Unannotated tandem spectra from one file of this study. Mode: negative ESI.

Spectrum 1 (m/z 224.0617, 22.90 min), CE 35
strong (>30%): 96.9622
medium (5-30%): 143.0470 98.9540

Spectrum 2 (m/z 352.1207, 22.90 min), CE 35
strong (>30%): 272.0509
medium (5-30%): 273.0327

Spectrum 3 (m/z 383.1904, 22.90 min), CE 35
strong (>30%): 339.2318 325.2153
medium (5-30%): 365.2142 340.2341 337.2683 321.2199 315.2841 303.1161 302.9779 116.9400
weak (<5%): 340.1895 316.2876

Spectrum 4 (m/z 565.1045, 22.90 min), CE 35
strong (>30%): 497.1156
medium (5-30%): 498.1188

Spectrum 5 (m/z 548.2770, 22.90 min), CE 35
strong (>30%): 481.2278 451.2538
medium (5-30%): 531.2686 530.2641 505.2850 505.2172 505.1544 504.2822 468.3076 467.3038 455.2258 452.2570 435.2192 429.3194 428.3160 413.2346 372.2152
weak (<5%): 486.2706

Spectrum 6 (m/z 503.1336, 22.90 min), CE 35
strong (>30%): 435.1451
medium (5-30%): 459.0696 458.1789 457.1751 436.1482 436.0375 434.8723 409.1459 383.1527 367.1578
weak (<5%): 458.9504 368.1609

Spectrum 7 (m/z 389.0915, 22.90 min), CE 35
strong (>30%): 307.1183 263.1285
medium (5-30%): 374.0672 342.8896 320.8869 320.8698 320.8099 309.1340 308.1218 292.0947 289.1077 265.1443 264.1319 248.1051 245.1180 233.1179 195.0659
weak (<5%): 231.1021

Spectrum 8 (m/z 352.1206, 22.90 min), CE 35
strong (>30%): 272.1836

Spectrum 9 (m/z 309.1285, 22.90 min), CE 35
strong (>30%): 178.9801 90.9920

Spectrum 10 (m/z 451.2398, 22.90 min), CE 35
strong (>30%): 383.1857 307.1112 241.1275
medium (5-30%): 408.0556 384.1894 372.2493 372.0851 371.1814 308.1144 305.0952
weak (<5%): 320.9041 242.1312

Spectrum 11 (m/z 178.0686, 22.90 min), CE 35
strong (>30%): 134.0981

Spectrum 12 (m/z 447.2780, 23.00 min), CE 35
strong (>30%): 429.2653
medium (5-30%): 430.2685 429.2974 403.0091 402.3361 387.2508 380.1133 379.2438 379.1878 378.9508 374.0999 310.9574 175.0380 157.0256
weak (<5%): 431.2586 403.3410 402.1625 379.1359 242.9633

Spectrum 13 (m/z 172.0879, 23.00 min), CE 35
strong (>30%): 156.9814 155.9690

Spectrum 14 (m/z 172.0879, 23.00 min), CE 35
strong (>30%): 156.9606 155.9836

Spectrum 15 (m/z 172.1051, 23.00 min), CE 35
strong (>30%): 157.0353 156.0571

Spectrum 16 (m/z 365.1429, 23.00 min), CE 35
strong (>30%): 297.1524 286.1443
medium (5-30%): 347.1836 346.1687 307.0274 304.9675 298.1559 297.9000 296.8880 286.1078 265.1779 256.2359 255.2324 237.1466 236.0958 174.9554 124.0066
weak (<5%): 346.8659 307.1575 235.1309

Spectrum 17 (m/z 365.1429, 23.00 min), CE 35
strong (>30%): 286.1445
medium (5-30%): 347.1869 286.1080 271.1210 251.1285 124.0067
weak (<5%): 269.1394

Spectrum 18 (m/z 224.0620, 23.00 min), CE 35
strong (>30%): 96.9623
medium (5-30%): 197.0630 98.9540

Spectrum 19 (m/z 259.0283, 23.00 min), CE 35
strong (>30%): 179.0328
medium (5-30%): 180.0045

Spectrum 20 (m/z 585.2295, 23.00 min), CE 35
strong (>30%): 517.2409
medium (5-30%): 518.2444 449.2537
weak (<5%): 464.2835

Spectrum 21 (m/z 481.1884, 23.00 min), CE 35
strong (>30%): 413.1441
medium (5-30%): 414.1302

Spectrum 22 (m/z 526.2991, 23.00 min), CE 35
strong (>30%): 446.2535
medium (5-30%): 447.2126

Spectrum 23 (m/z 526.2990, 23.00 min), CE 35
strong (>30%): 446.2367
medium (5-30%): 447.2084

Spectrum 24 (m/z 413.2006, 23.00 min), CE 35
strong (>30%): 368.9760
medium (5-30%): 387.2140 386.2105 385.2266 383.2108 378.1142 369.9792 369.1728 368.8616 356.1169 332.1858
weak (<5%): 369.0668 356.8611 334.2021

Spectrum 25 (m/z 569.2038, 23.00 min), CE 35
strong (>30%): 523.1773 449.2536
medium (5-30%): 524.1793 523.0414 509.3439 508.3394 500.8474 489.1762 450.2570 432.8609 394.2264 393.2150 393.1006 392.2104 367.1575
weak (<5%): 501.1408 490.1755 394.0991 393.0647 369.1735

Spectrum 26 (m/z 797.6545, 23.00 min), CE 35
strong (>30%): 797.6531
weak (<5%): 726.5799 708.5694 449.3145

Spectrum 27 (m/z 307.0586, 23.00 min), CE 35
strong (>30%): 227.0936
medium (5-30%): 228.0973
weak (<5%): 199.1901

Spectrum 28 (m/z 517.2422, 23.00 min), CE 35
strong (>30%): 449.2538
medium (5-30%): 450.2570

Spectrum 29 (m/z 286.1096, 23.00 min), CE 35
strong (>30%): 271.1483 112.9975
medium (5-30%): 272.1518 267.2231 241.1699 239.9270 223.2291 207.1235 207.0871
weak (<5%): 241.9766 218.8960 205.1074 204.0506

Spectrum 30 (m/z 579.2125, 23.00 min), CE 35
strong (>30%): 533.2058
medium (5-30%): 534.2093
weak (<5%): 369.1745

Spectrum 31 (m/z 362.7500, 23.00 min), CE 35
strong (>30%): 344.8982 255.2583
medium (5-30%): 362.7495 345.8986 344.1876 318.1407 316.9006 304.9978 294.9146 283.0890 281.1673 248.9657 124.0202
weak (<5%): 283.1256 281.1308

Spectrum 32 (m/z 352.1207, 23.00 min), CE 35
strong (>30%): 272.1226
weak (<5%): 272.9851

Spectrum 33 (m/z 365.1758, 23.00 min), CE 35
strong (>30%): 286.1701
medium (5-30%): 347.2175 297.1792 286.1334 285.1385 271.1454

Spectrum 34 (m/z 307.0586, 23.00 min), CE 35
strong (>30%): 227.0569

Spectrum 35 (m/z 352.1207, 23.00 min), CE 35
strong (>30%): 272.1723 272.1674
medium (5-30%): 273.0378

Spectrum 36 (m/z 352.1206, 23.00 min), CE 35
strong (>30%): 272.1412
weak (<5%): 272.9751

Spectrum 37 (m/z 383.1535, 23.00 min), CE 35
strong (>30%): 303.1501 303.0872 302.9379 302.1476 301.1440
medium (5-30%): 365.2690 358.1809 353.1421 340.2849 339.1983 337.2354 327.1267 325.1836 315.2531 314.8529 304.1543 304.1185 303.9412 302.1763 266.9616 220.0646 216.9806

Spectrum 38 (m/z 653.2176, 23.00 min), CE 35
strong (>30%): 517.2409
medium (5-30%): 607.1499 585.2288 518.2446

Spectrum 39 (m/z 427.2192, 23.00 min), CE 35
strong (>30%): 381.2094 369.2077 365.2125 348.2497
medium (5-30%): 409.2059 370.2110 366.2161 359.9039 347.2373 347.1089 346.2337 297.1801 247.1563 200.1376
weak (<5%): 400.2873 156.8993

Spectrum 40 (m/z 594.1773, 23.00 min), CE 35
strong (>30%): 550.1830 549.1767 504.1806
medium (5-30%): 548.1782 526.8788 526.8495 526.7927 521.1840 505.1838 486.1683 458.9552 458.8582 458.1747 418.2247 390.8716 383.1518 367.1567 322.8850 315.0483 241.0104 229.9516 187.0058

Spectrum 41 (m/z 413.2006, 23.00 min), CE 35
strong (>30%): 369.1732 368.9761
medium (5-30%): 398.1401 395.1523 387.2153 386.2123 385.2271 383.2100 378.1144 370.1786 369.9788 369.0666 368.1877 368.0811 356.1170 354.1498 353.0888 334.2023 333.1892 332.1867 291.1236 262.1112

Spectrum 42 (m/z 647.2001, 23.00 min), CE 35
strong (>30%): 601.1932 579.2111
medium (5-30%): 602.1965 580.2154 550.2453
weak (<5%): 579.0924

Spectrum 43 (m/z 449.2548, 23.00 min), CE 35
strong (>30%): 432.2466 383.1529 367.1579
medium (5-30%): 433.2495 390.2364 384.1562 370.2464 316.2359 157.0138
weak (<5%): 371.1141

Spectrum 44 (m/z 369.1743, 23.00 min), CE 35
strong (>30%): 289.1636 288.1603 218.9858 168.9888
medium (5-30%): 369.1747 351.2546 339.1639 311.1683 300.9019 287.1481 286.1443 232.9143 170.8832
weak (<5%): 351.2174 312.1716 289.1078 242.9433

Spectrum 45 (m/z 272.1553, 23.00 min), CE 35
strong (>30%): 272.1551 187.0578 159.0601
medium (5-30%): 230.1406 146.0512 145.0432

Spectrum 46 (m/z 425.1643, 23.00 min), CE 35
strong (>30%): 346.2019 343.1911 325.1805 262.1114
medium (5-30%): 410.1399 407.2798 366.1458 365.1424 345.1703 344.1883 336.0693 326.1839 315.1960 310.1571 307.1700 297.1857 271.1698 257.1539 241.1594 239.1439 189.0915 154.8882

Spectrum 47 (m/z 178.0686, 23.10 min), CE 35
strong (>30%): 134.0764

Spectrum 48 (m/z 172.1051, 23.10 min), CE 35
strong (>30%): 157.0005 155.9684

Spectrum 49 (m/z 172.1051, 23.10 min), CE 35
strong (>30%): 157.0072 155.9607

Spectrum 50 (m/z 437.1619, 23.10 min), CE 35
strong (>30%): 369.1559
medium (5-30%): 370.0898

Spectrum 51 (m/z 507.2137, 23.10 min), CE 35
strong (>30%): 449.1725
medium (5-30%): 450.1693

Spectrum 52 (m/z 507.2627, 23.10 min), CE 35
strong (>30%): 449.2179
medium (5-30%): 450.1592

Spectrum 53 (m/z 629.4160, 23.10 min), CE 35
strong (>30%): 459.3054 431.2715
medium (5-30%): 611.4017 560.8666 460.3091 432.2750 261.1619 215.1520 187.1180
weak (<5%): 562.0371 493.1985 492.8710

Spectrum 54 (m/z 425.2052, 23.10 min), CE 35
strong (>30%): 325.2122 262.1373
medium (5-30%): 410.1786 407.3189 365.1785 346.2355 343.2244 326.2166 315.2276 310.1879
weak (<5%): 381.1500 344.2228 154.9041

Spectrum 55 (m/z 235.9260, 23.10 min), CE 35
strong (>30%): 145.9308
medium (5-30%): 101.9405

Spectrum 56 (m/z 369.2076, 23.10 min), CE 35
strong (>30%): 311.1962 300.9292 219.0052 169.0037
medium (5-30%): 369.2070 351.2487 339.1943 312.1995 290.2017 289.1895 289.1529 289.1335 288.1866 287.1742 242.9652 232.9351 174.9711 167.0465 164.9412 126.9151
weak (<5%): 119.0019

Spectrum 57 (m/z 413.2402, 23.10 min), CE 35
strong (>30%): 369.0116
medium (5-30%): 395.1906 387.2525 386.2494 385.2640 383.2483 370.0149 369.2086 368.8980 356.1511 187.0247
weak (<5%): 370.2126

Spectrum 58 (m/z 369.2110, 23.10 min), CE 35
strong (>30%): 311.1996 300.9322 219.0085 169.0070
medium (5-30%): 351.2526 312.2041 289.1379 287.1775 242.9682 232.9384 194.0660 164.9446 126.9185
weak (<5%): 290.2057

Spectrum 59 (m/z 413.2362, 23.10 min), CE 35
strong (>30%): 369.2047 369.0080
medium (5-30%): 395.1861 387.2478 386.2453 385.2597 378.1464 370.2093 370.0113 368.8941 356.1477 334.2312 333.2176 332.2154 317.1659 291.1480 262.1336 187.0213
weak (<5%): 369.0981 356.8927 333.2362

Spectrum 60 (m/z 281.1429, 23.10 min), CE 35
strong (>30%): 96.9596

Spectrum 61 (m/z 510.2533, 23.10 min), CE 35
strong (>30%): 430.2955
medium (5-30%): 465.2070 443.1731 442.8316 442.0549 431.2990 420.2093 412.2851
weak (<5%): 284.2674

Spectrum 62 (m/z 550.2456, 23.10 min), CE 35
strong (>30%): 507.1896 430.2953 374.2001 221.8418
medium (5-30%): 532.2337 506.2548 506.1919 493.2224 483.2019 482.8759 470.1431 454.2348 453.2308 431.2986 425.1164 414.8886 374.0676 219.8450
weak (<5%): 512.1852 491.2082 222.8419

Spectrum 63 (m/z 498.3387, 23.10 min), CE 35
strong (>30%): 498.3374
medium (5-30%): 369.2108
weak (<5%): 480.3432 434.3696 430.9023 430.3382 418.2550 418.1638 414.3426 379.2317 373.3118 372.9372 371.2959 362.9093 355.2997 172.0017
